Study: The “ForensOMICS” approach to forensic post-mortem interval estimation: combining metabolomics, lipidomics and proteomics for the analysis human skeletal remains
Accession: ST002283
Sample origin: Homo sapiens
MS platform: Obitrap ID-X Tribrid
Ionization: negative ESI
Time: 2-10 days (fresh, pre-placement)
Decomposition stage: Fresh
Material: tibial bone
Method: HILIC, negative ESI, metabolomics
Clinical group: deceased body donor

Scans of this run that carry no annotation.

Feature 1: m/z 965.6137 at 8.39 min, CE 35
Faint (<10%):
122.842; 125.114
Moderate (10-40%):
180.972; 836.799; 314.298; 434.089; 297.243; 563.049; 517.981; 922.199; 343.965; 293.208; 190.231; 266.145; 205.888
Intense (>40%):
112.985; 769.621; 255.232

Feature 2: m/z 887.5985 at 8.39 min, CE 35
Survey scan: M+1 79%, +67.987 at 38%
Moderate (10-40%):
741.352; 421.801; 362.167; 451.019; 310.988; 149.968; 116.006
Intense (>40%):
769.620; 102.956; 337.778

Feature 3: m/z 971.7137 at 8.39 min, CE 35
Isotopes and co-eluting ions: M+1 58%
Moderate (10-40%):
98.890; 109.034; 101.134
Intense (>40%):
281.247; 255.231; 907.693; 512.566; 708.516; 387.065; 890.315; 283.237; 281.113; 199.054; 261.021

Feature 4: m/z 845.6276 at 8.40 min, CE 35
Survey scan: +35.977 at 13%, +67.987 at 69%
Faint (<10%):
333.678; 262.705; 229.089; 142.863; 182.062; 170.995; 126.029; 120.081; 153.060; 109.883; 90.870; 99.037
Moderate (10-40%):
168.042; 769.622
Intense (>40%):
796.639

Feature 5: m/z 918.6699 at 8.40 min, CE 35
Moderate (10-40%):
704.814; 175.105; 198.880; 125.097; 149.998; 140.827; 117.154; 110.125
Intense (>40%):
115.076; 910.019; 267.292; 362.882; 281.245

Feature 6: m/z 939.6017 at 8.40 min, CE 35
Moderate (10-40%):
236.190; 138.130; 124.981
Intense (>40%):
795.631; 893.625; 761.423; 629.321; 835.449; 659.071; 901.081; 661.017; 625.529

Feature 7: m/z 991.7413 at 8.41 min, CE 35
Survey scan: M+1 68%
Faint (<10%):
137.856; 130.068; 121.124; 124.906; 103.966
Moderate (10-40%):
295.226; 293.211; 180.972; 579.934; 226.772
Intense (>40%):
281.247; 112.985; 795.635

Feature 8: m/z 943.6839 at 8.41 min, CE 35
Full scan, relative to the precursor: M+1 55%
Moderate (10-40%):
149.109; 97.997
Intense (>40%):
281.247; 879.664; 860.030; 796.878; 255.232; 500.028; 394.985; 115.076; 614.120; 260.183; 438.127; 223.198

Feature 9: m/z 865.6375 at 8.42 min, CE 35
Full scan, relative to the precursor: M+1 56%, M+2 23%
Faint (<10%):
627.819; 589.416; 547.158; 544.983; 374.122; 802.734; 830.727; 235.894; 138.968; 99.966
Moderate (10-40%):
801.569; 515.463
Intense (>40%):
819.582

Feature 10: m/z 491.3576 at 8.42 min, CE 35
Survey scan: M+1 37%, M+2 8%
Moderate (10-40%):
332.268; 405.036; 331.264; 479.552
Intense (>40%):
446.355

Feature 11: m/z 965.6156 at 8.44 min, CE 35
Faint (<10%):
101.108; 99.990
Moderate (10-40%):
565.964; 255.232; 281.247; 689.907; 253.216; 840.817; 524.527; 180.972; 935.882; 227.760; 192.133
Intense (>40%):
112.985; 769.620

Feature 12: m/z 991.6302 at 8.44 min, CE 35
Moderate (10-40%):
297.240; 399.086; 404.936; 123.838; 135.911; 121.847; 125.863
Intense (>40%):
112.985; 281.247; 795.634

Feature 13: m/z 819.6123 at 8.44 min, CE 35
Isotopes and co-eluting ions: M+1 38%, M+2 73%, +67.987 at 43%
Faint (<10%):
168.042; 769.541; 408.236; 602.540; 354.390; 392.924; 146.887; 206.243; 119.113; 115.072
Intense (>40%):
769.620

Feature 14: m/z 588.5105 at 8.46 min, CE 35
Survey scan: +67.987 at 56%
Intense (>40%):
230.179; 410.291; 513.531; 115.961; 92.085

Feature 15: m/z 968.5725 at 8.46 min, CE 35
Intense (>40%):
832.597; 756.412; 583.326; 909.760; 466.207; 430.737; 155.853; 174.928; 164.107; 140.851; 142.999; 125.152; 189.077

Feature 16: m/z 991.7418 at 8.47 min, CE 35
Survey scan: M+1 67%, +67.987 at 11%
Moderate (10-40%):
795.635; 293.211; 295.226; 279.231; 297.243; 579.834; 582.145; 438.014; 944.143; 289.955; 320.802; 210.928; 254.821
Intense (>40%):
281.247; 112.985

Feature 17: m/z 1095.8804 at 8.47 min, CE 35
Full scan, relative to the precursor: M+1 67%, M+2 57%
Moderate (10-40%):
124.021; 121.996
Intense (>40%):
893.564; 174.956; 125.097; 605.654; 765.622; 691.379; 231.073; 161.023; 168.975

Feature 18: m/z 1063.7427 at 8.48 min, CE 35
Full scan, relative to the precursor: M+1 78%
Intense (>40%):
707.265; 422.436; 265.719; 637.129; 125.096; 373.991; 178.835

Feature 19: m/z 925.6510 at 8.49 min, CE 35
Faint (<10%):
205.862; 208.121; 264.029; 148.913; 95.979; 96.964; 101.966
Moderate (10-40%):
281.247; 125.097; 112.985; 525.380; 781.324; 789.621; 472.201; 208.957; 513.245
Intense (>40%):
857.609

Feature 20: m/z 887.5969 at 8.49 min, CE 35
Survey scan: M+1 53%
Intense (>40%):
586.974; 305.998; 500.070; 430.374; 529.078; 417.409; 268.157; 145.935; 96.960

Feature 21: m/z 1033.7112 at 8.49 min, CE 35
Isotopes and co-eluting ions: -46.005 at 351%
Moderate (10-40%):
947.661; 517.904; 112.985; 683.103; 357.034; 835.530; 810.336; 196.982; 136.087; 116.906
Intense (>40%):
989.728

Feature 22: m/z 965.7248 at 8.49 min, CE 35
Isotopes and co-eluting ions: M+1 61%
Moderate (10-40%):
552.756; 460.750; 183.875; 223.061; 172.065; 135.955; 150.877; 136.912; 157.092; 155.108; 122.851; 96.970
Intense (>40%):
255.231; 112.985; 253.217; 538.081; 869.326

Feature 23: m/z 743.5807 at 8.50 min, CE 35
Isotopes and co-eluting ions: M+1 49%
Moderate (10-40%):
427.885; 528.909; 567.771; 122.877; 122.978; 116.019; 107.093; 93.927; 87.953; 87.950
Intense (>40%):
697.381

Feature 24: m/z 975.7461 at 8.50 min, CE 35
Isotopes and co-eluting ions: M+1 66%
Moderate (10-40%):
105.032
Intense (>40%):
281.247; 875.439; 417.430; 827.511; 605.805; 790.628; 342.147; 247.179; 283.115; 265.779; 235.298; 138.180

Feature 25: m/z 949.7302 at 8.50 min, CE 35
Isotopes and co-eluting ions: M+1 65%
Intense (>40%):
255.231; 605.766; 445.092; 309.306; 311.297; 402.049; 277.913; 133.831; 196.979; 139.075; 150.902; 103.966; 95.879; 116.936

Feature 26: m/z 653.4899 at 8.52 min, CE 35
Intense (>40%):
92.973; 199.929; 115.098; 297.356; 360.439; 173.896; 440.173; 441.495; 512.022; 399.187; 92.106

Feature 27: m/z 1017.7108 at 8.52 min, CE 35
Intense (>40%):
312.193; 112.985; 430.116; 352.109; 485.797; 450.963; 150.027; 115.848; 115.093; 108.860

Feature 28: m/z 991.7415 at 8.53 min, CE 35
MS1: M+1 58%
Moderate (10-40%):
197.872; 102.952
Intense (>40%):
281.247; 283.263; 282.291; 715.073; 346.875; 784.165; 604.761; 112.985; 703.463; 570.647

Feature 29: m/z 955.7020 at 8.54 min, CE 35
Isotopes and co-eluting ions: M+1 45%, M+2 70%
Moderate (10-40%):
180.133; 214.200; 385.264; 155.952; 178.149; 117.909; 116.951; 110.038; 104.892
Intense (>40%):
911.641; 779.541; 583.146; 397.776; 568.041; 218.119; 459.450; 290.999; 322.006; 322.841; 180.932; 183.101; 180.941

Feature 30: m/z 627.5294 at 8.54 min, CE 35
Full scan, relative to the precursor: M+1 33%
Intense (>40%):
216.876; 481.986; 211.949; 358.327; 89.060

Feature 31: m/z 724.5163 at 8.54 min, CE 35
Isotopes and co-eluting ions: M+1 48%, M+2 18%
Moderate (10-40%):
115.921; 301.194; 614.383; 432.687; 128.089
Intense (>40%):
100.934; 158.976

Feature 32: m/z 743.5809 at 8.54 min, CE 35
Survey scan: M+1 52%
Moderate (10-40%):
395.376; 579.299; 181.199; 122.838; 103.036
Intense (>40%):
697.382

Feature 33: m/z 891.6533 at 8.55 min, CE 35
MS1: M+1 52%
Intense (>40%):
810.471; 617.813; 423.042; 235.781; 495.957; 119.042; 114.023; 96.020

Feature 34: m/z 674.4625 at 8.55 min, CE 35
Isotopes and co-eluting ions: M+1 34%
Faint (<10%):
153.169; 93.975; 184.924; 538.092; 407.657; 167.076
Moderate (10-40%):
261.130
Intense (>40%):
558.409; 674.464

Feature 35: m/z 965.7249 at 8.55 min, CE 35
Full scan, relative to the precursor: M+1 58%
Moderate (10-40%):
410.662; 213.840; 122.855; 236.247; 221.871; 196.859; 184.817; 145.130; 143.888; 107.911; 105.129
Intense (>40%):
255.231; 279.232; 281.247; 253.216; 209.117

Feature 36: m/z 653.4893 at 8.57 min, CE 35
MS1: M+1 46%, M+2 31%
Intense (>40%):
115.021; 443.048; 607.572; 321.724; 159.994

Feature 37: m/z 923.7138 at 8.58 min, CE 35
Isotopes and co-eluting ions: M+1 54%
Moderate (10-40%):
141.991; 115.979; 96.977; 104.912
Intense (>40%):
112.985; 745.613; 721.078; 381.728; 229.765; 208.078

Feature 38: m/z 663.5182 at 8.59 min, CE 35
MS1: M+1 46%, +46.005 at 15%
Intense (>40%):
326.325; 525.029; 460.864; 104.861; 381.804; 96.959; 507.728; 502.551; 293.196; 321.300

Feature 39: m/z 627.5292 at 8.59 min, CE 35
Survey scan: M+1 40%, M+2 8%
Intense (>40%):
197.182; 496.087; 436.433; 246.855; 133.854

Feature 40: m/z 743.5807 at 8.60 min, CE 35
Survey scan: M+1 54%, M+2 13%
Faint (<10%):
92.975; 98.998
Moderate (10-40%):
420.841; 489.284; 671.265; 214.932; 376.108; 151.901; 94.950; 128.894; 104.902; 112.087
Intense (>40%):
697.383

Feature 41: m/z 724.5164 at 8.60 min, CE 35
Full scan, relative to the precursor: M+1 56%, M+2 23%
Faint (<10%):
678.606; 595.952; 122.913; 172.984
Intense (>40%):
100.934; 158.976; 115.921

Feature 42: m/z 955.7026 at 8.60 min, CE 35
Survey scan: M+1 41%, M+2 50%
Faint (<10%):
231.240; 223.110; 111.891
Moderate (10-40%):
819.580; 456.899; 401.739; 665.233; 666.989; 627.838; 426.687
Intense (>40%):
909.645; 777.541

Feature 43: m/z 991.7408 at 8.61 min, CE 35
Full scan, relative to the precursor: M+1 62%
Moderate (10-40%):
112.985; 155.107; 209.117; 252.003; 581.274; 376.166; 756.001; 276.339; 277.697; 179.167; 207.164; 114.876
Intense (>40%):
281.247; 283.263; 293.211; 279.232

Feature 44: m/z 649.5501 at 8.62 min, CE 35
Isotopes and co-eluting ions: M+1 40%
Moderate (10-40%):
564.536; 219.122; 202.934; 99.862; 210.951; 184.165; 462.391; 152.019; 466.837; 297.799; 390.993; 157.028; 163.979; 239.044; 210.008; 90.097
Intense (>40%):
84.008

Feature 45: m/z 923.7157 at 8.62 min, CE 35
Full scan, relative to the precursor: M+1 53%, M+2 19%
Intense (>40%):
561.943; 317.875; 697.145; 319.676; 290.922; 877.506; 341.760; 232.126; 229.176; 513.406; 177.132; 129.097; 134.145; 111.036; 106.932; 112.985

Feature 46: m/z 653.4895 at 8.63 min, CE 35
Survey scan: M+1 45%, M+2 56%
Intense (>40%):
323.662; 152.866; 194.138; 472.928; 421.199; 143.840

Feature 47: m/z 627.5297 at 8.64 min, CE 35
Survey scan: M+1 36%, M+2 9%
Intense (>40%):
475.507; 464.360; 339.884; 266.773; 340.060; 344.118; 611.193; 515.067; 90.033

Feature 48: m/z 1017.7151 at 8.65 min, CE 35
Moderate (10-40%):
125.111; 116.025; 113.088; 100.024
Intense (>40%):
112.985; 981.051; 369.005; 179.017; 176.829; 196.222

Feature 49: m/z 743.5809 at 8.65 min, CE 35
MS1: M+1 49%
Faint (<10%):
89.059
Moderate (10-40%):
701.213; 287.808; 261.806; 148.146; 126.993; 114.877
Intense (>40%):
697.381

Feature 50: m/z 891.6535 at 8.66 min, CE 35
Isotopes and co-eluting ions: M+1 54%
Intense (>40%):
513.932; 522.255; 173.878; 112.856; 131.857; 94.982

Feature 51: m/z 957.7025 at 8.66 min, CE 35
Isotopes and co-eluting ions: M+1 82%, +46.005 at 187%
Moderate (10-40%):
99.014
Intense (>40%):
779.536; 911.647; 197.070; 235.242; 295.353; 204.779; 114.856
